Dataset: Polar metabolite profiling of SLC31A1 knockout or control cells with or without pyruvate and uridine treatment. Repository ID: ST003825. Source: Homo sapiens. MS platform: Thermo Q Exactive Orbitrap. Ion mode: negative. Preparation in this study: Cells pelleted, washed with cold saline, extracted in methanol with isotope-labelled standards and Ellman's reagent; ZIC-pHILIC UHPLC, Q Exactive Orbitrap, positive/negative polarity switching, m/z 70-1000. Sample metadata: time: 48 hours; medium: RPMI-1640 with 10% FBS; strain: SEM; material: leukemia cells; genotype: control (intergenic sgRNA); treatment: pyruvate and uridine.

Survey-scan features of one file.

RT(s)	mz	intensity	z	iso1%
908	127.004	5.0e5	-	-
908	112.988	1.5e5	-	-
915	123.999	2.8e5	-	-
919	89.024	4.6e5	-	-
921	105.019	6.6e5	-	-
926	80.965	6.9e5	-	-
926	117.019	4.4e5	-	-
926	121.030	2.9e5	-	-
926	258.921	1.7e5	-	-
929	105.019	6.5e5	-	-
929	89.024	5.1e5	-	-
929	127.004	4.8e5	-	-
929	96.970	3.7e5	-	-
930	231.975	7.5e4	-	-
930	363.977	3.4e5	1	15
935	406.903	1.5e5	-	-
936	80.965	6.4e5	-	-
936	89.024	4.3e5	-	-
938	112.988	1.5e5	-	-
941	232.925	1.1e5	-	-
943	111.009	4.8e5	-	-
943	89.024	4.5e5	-	-
947	105.019	6.5e5	-	-
947	381.988	1.3e5	1	21
949	117.019	4.3e5	-	-
949	123.999	2.6e5	1	9
949	112.988	1.6e5	-	-
949	298.914	7.6e4	-	-
953	89.024	4.3e5	-	-
958	111.009	5.0e5	-	-
961	105.019	6.6e5	-	-
961	154.948	2.9e5	-	-
961	533.059	8.8e4	-	-
961	173.958	8.1e4	-	-
961	425.971	7.8e4	-	-
963	135.030	1.2e6	-	-
963	117.019	4.2e5	-	-
963	112.988	1.4e5	-	-
969	105.019	7.1e5	-	-
969	80.965	6.6e5	-	-
969	89.024	4.7e5	1	4
969	99.009	4.7e5	-	-
969	94.993	1.6e5	-	-
969	112.988	1.4e5	-	-
977	112.988	1.3e5	-	-
980	172.958	7.1e5	-	-
980	99.009	4.9e5	-	-
983	80.965	6.9e5	-	-
983	111.009	5.2e5	-	-
983	166.054	1.1e5	-	-
983	119.035	1.1e5	-	-
985	357.010	7.7e4	1	18
988	99.009	4.4e5	-	-
988	101.024	2.7e5	-	-
988	112.988	1.4e5	-	-
992	89.024	4.3e5	-	-
992	123.999	2.6e5	-	-
994	328.925	2.0e5	-	-
995	105.019	6.3e5	-	-
995	112.988	1.3e5	-	-
999	89.024	4.6e5	-	-
1000	117.019	3.9e5	-	-
1000	112.988	1.4e5	-	-
1003	80.965	6.6e5	-	-
1003	105.019	6.4e5	-	-
1003	111.009	4.9e5	-	-
1003	140.035	8.6e4	-	-
1005	89.024	4.6e5	1	5
1005	88.004	3.6e5	-	-
1006	135.030	1.2e6	-	-
1008	105.019	6.8e5	-	-
1008	117.019	4.4e5	-	-
1009	119.035	1.0e5	-	-
1011	80.965	6.7e5	-	-
1011	250.948	1.6e5	-	-
1012	123.999	2.4e5	-	-
1014	117.019	4.2e5	-	-
1016	135.030	1.2e6	-	-
1017	112.988	1.3e5	-	-
1020	94.993	2.5e5	-	-
1025	117.019	3.9e5	-	-
1028	121.030	3.0e5	-	-
1030	112.988	1.5e5	-	-
1031	105.019	6.5e5	-	-
1031	89.024	4.5e5	-	-
1031	99.009	4.4e5	-	-
1034	254.919	9.6e4	-	-
1034	94.993	2.6e5	-	-
1034	172.970	1.2e5	-	-
1034	314.886	8.5e4	-	-
1036	365.993	1.6e5	1	21
1036	112.988	1.3e5	-	-
1036	154.960	1.0e5	-	-
1036	204.913	8.0e4	-	-
1037	80.965	6.0e5	-	-
1037	180.958	9.8e4	-	-
1044	135.030	1.1e6	-	-
1044	99.009	4.4e5	-	-
1045	94.993	2.7e5	-	-
1045	244.906	9.5e4	-	-
